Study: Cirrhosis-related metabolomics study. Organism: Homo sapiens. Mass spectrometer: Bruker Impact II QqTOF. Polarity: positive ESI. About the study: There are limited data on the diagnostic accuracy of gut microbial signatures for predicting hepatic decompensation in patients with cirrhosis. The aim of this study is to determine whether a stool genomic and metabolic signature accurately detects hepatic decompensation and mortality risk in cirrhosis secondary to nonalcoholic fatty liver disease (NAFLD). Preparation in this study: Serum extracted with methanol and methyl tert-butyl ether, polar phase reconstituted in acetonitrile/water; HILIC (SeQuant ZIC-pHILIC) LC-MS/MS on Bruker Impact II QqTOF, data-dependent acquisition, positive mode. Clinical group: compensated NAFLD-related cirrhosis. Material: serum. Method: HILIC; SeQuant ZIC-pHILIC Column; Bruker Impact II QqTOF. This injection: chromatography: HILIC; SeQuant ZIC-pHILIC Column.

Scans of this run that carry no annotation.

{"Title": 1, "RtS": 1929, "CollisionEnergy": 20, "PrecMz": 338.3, "peakList": [[90.1, 100], [338.4, 53]]}

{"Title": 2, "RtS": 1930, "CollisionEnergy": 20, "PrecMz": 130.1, "peakList": [[86.1, 100]]}

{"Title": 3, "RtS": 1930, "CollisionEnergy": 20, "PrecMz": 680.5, "peakList": [[663.5, 100], [664.5, 52], [607.4, 22], [665.5, 13], [608.4, 11]]}

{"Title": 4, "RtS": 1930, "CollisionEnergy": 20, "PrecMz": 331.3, "peakList": [[91.1, 100], [149.0, 34]]}

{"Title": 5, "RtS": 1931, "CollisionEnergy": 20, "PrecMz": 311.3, "peakList": [[91.1, 100], [149.0, 41], [311.2, 32]]}

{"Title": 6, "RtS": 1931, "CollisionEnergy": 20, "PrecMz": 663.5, "peakList": [[663.5, 100]]}

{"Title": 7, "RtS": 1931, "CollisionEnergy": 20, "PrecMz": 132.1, "peakList": [[86.1, 100], [89.1, 21]]}

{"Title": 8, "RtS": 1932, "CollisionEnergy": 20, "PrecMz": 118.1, "peakList": [[72.1, 100]]}

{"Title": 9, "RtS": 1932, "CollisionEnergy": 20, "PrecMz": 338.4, "peakList": [[90.1, 100], [338.4, 94]]}

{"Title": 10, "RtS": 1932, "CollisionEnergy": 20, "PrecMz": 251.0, "peakList": [[224.0, 100], [242.0, 69], [197.0, 62], [251.0, 44]]}

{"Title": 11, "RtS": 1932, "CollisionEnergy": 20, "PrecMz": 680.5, "peakList": [[663.5, 100], [664.5, 52], [607.4, 19], [665.5, 17]]}

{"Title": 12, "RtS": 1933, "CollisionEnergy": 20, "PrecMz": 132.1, "peakList": [[86.1, 100]]}

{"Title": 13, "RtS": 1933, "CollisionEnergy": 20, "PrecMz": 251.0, "peakList": [[224.0, 100], [242.0, 66], [197.0, 56], [251.0, 49]]}

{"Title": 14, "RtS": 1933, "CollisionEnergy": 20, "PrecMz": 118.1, "peakList": [[72.1, 100]]}

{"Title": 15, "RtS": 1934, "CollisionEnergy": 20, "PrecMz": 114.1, "peakList": [[114.1, 100], [70.1, 82]]}

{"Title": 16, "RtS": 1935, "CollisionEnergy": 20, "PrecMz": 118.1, "peakList": [[72.1, 100]]}

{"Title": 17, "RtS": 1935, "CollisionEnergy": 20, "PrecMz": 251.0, "peakList": [[224.0, 100], [242.0, 88], [251.0, 63], [197.0, 62]]}

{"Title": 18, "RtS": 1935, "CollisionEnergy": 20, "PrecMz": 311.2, "peakList": [[91.1, 100], [311.2, 39], [149.0, 36]]}

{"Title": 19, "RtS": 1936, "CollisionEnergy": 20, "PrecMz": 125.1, "peakList": [[125.1, 100]]}

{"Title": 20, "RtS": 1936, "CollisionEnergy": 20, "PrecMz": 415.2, "peakList": [[119.1, 100]]}

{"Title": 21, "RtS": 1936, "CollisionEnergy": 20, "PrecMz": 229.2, "peakList": [[95.1, 100], [81.1, 69], [109.1, 66], [67.1, 44], [69.1, 36]]}

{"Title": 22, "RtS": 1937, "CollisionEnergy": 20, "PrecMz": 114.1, "peakList": [[70.1, 100], [114.1, 88]]}

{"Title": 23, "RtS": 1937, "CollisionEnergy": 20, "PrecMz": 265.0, "peakList": [[251.0, 100], [224.0, 92], [242.0, 83], [252.0, 32], [99.0, 25]]}

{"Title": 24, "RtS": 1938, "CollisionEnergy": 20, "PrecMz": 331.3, "peakList": [[91.1, 100]]}

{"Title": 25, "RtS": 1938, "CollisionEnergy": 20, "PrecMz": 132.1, "peakList": [[86.1, 100], [89.1, 27]]}

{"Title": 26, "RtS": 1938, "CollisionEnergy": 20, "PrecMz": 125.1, "peakList": [[125.1, 100]]}

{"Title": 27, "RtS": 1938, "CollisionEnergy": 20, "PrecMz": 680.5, "peakList": [[663.5, 100], [664.5, 46], [607.4, 21], [665.5, 11]]}

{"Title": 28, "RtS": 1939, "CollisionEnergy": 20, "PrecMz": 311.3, "peakList": [[91.1, 100], [311.2, 36], [149.0, 35]]}

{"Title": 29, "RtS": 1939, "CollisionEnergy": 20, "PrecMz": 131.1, "peakList": [[86.1, 100], [89.1, 25]]}

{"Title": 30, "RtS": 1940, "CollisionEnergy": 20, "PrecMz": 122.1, "peakList": [[122.1, 100]]}
